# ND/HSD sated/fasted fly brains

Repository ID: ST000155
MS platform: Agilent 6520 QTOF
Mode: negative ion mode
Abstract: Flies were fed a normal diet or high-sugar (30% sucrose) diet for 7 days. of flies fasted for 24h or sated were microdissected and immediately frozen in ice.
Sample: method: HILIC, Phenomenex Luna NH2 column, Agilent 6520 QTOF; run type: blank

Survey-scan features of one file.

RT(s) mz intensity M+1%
1601 555.813 6.3e2 -
1601 283.265 5.8e2 -
1601 345.014 5.6e2 -
1602 366.886 7.7e2 -
1602 882.741 6.9e2 -
1603 595.804 1.2e3 -
1603 272.939 6.4e2 -
1603 152.933 5.9e2 -
1604 562.836 7.0e2 -
1605 332.893 8.4e2 -
1607 382.905 6.6e2 -
1607 840.749 5.6e2 -
1608 502.833 9.9e2 -
1608 417.870 7.8e2 -
1608 116.998 6.7e2 -
1608 366.894 5.7e2 -
1608 654.765 5.5e2 -
1609 314.894 1.3e3 -
1609 761.767 1.1e3 -
1609 340.892 7.9e2 -
1609 1017.729 7.8e2 -
1610 551.817 1.0e3 -
1610 1017.393 8.5e2 -
1610 362.893 7.4e2 -
1610 452.822 7.2e2 -
1610 804.774 6.1e2 -
1611 1017.061 1.1e3 36
1611 348.857 9.3e2 -
1611 709.782 5.8e2 -
1612 362.899 6.6e2 -
1612 654.754 6.4e2 -
1612 271.881 5.9e2 -
1613 337.064 8.9e2 -
1613 254.959 8.0e2 -
1613 392.855 6.7e2 -
1613 614.788 6.6e2 -
1613 648.815 6.4e2 -
1613 438.881 6.3e2 -
1613 777.779 5.6e2 -
1614 431.835 1.1e3 -
1614 233.060 9.0e2 -
1614 699.790 8.1e2 -
1614 434.970 7.1e2 -
1614 198.998 6.7e2 -
1614 803.770 5.5e2 -
1615 332.894 9.6e2 -
1615 400.867 6.7e2 -
1615 576.821 5.6e2 -
1615 624.810 5.5e2 -
1616 759.770 1.1e3 -
1616 116.997 6.5e2 -
1616 585.325 5.7e2 -
1617 276.879 1.1e3 -
1617 209.068 7.6e2 -
1617 408.824 7.0e2 -
1618 478.837 1.1e3 -
1618 431.839 1.0e3 -
1618 319.889 9.8e2 -
1618 550.766 9.4e2 -
1618 804.770 8.3e2 -
1618 212.919 7.4e2 -
1618 443.869 6.2e2 -
1618 376.850 6.1e2 -
1618 372.968 5.6e2 -
1619 491.799 8.3e2 -
1619 736.768 7.9e2 -
1619 786.758 7.5e2 -
1619 521.976 6.5e2 -
1619 839.749 6.3e2 -
1620 674.799 7.7e2 -
1621 198.954 8.8e2 -
1621 521.983 6.6e2 -
1621 193.052 6.5e2 -
1622 177.042 1.0e3 -
1622 762.767 8.4e2 49
1622 94.982 7.9e2 -
1622 252.922 7.7e2 -
1622 452.824 6.1e2 -
1622 659.787 5.6e2 -
1623 597.821 1.0e3 -
1623 559.810 8.6e2 -
1623 492.808 7.5e2 -
1623 272.936 7.4e2 -
1623 345.009 6.8e2 -
1623 882.749 6.6e2 -
1623 152.930 5.9e2 -
1623 698.761 5.8e2 -
1623 543.852 5.8e2 -
1623 475.040 5.7e2 -
1624 176.936 1.2e3 -
1624 174.061 1.1e3 -
1624 255.237 9.2e2 -
1624 175.957 8.7e2 -
1624 296.885 8.2e2 -
1624 812.750 6.7e2 -
1624 141.016 6.1e2 -
1625 254.902 1.2e3 -
1625 293.172 6.8e2 -
1625 787.760 6.8e2 -
1625 484.877 6.7e2 -
1626 226.013 1.1e3 -
1626 317.892 9.5e2 -
1626 293.046 6.9e2 -
1626 702.800 6.6e2 -
1626 840.738 6.5e2 -
1627 544.847 1.2e3 -
1627 1017.064 5.9e2 -
1627 461.303 5.5e2 -
1627 216.913 5.5e2 -
1627 215.913 5.5e2 -
1628 295.888 1.0e3 -
1628 422.858 7.2e2 -
1628 366.884 6.6e2 -
1628 390.813 6.5e2 -
1628 356.846 6.3e2 -
1628 345.013 6.2e2 -
1628 725.793 5.8e2 -
1629 681.793 1.3e3 -
1629 207.000 8.3e2 -
1629 664.784 7.6e2 -
1629 516.852 6.6e2 -
1629 607.382 5.6e2 -
1630 621.825 1.2e3 -
1630 343.996 7.3e2 -
1630 408.826 6.8e2 -
1630 198.999 6.5e2 -
1631 253.020 1.3e3 -
1631 157.125 1.1e3 -
1631 561.817 8.2e2 -
1631 598.821 8.2e2 -
1631 521.845 8.0e2 -
1631 863.744 6.8e2 -
1631 152.934 6.2e2 -
1632 208.072 1.1e3 -
1632 562.833 8.5e2 -
1632 193.057 7.8e2 -
1632 345.007 7.2e2 -
1632 742.755 7.2e2 -
1633 313.904 1.2e3 -
1633 459.830 9.2e2 -
1633 235.923 8.3e2 -
1633 350.910 7.2e2 -
1633 236.175 5.6e2 -
1633 418.254 5.5e2 -
1634 559.808 8.2e2 -
1635 716.762 7.4e2 -
1635 293.046 6.9e2 -
1636 603.814 7.8e2 -
1636 654.752 6.3e2 -
1636 373.865 5.9e2 -
1637 492.802 7.1e2 -
1637 120.038 6.4e2 -
1638 276.879 1.3e3 -
1638 209.934 8.9e2 -
1638 438.881 7.0e2 -
1638 561.809 5.8e2 -
1639 354.956 7.9e2 -
1639 550.769 7.2e2 -
1639 562.836 6.8e2 -
1639 698.765 6.7e2 -
1640 330.985 1.2e3 -
1640 491.806 6.4e2 -
1640 702.799 6.1e2 -
1642 478.838 1.2e3 -
1642 340.895 8.9e2 -
1642 742.755 7.2e2 -
1642 494.956 6.8e2 -
1643 330.988 1.1e3 -
1643 141.014 6.8e2 -
1643 227.204 6.2e2 -
1643 271.877 5.5e2 -
1644 521.849 9.8e2 -
1644 168.963 9.6e2 -
1644 193.053 8.9e2 -
1644 604.812 8.2e2 -
1644 289.910 8.1e2 -
1644 400.862 8.1e2 -
1644 199.169 7.1e2 -
1644 582.809 6.4e2 -
1644 654.739 6.3e2 -
1645 225.511 1.1e3 -
1645 561.824 7.4e2 -
1645 350.915 7.1e2 -
1645 265.148 6.8e2 -
1645 366.888 6.4e2 -
1645 664.782 5.5e2 61
1646 317.891 1.2e3 -
1646 174.057 1.0e3 -
1646 254.907 9.5e2 -
1646 422.861 8.4e2 -
1646 865.738 7.0e2 -
1646 543.848 6.9e2 -
1646 459.826 5.7e2 -
1647 150.936 1.3e3 -
1647 786.760 8.4e2 -
1647 226.008 5.8e2 -
1648 285.094 1.2e3 -
1648 416.270 1.1e3 -
1648 484.882 6.4e2 -
1649 293.177 1.1e3 -
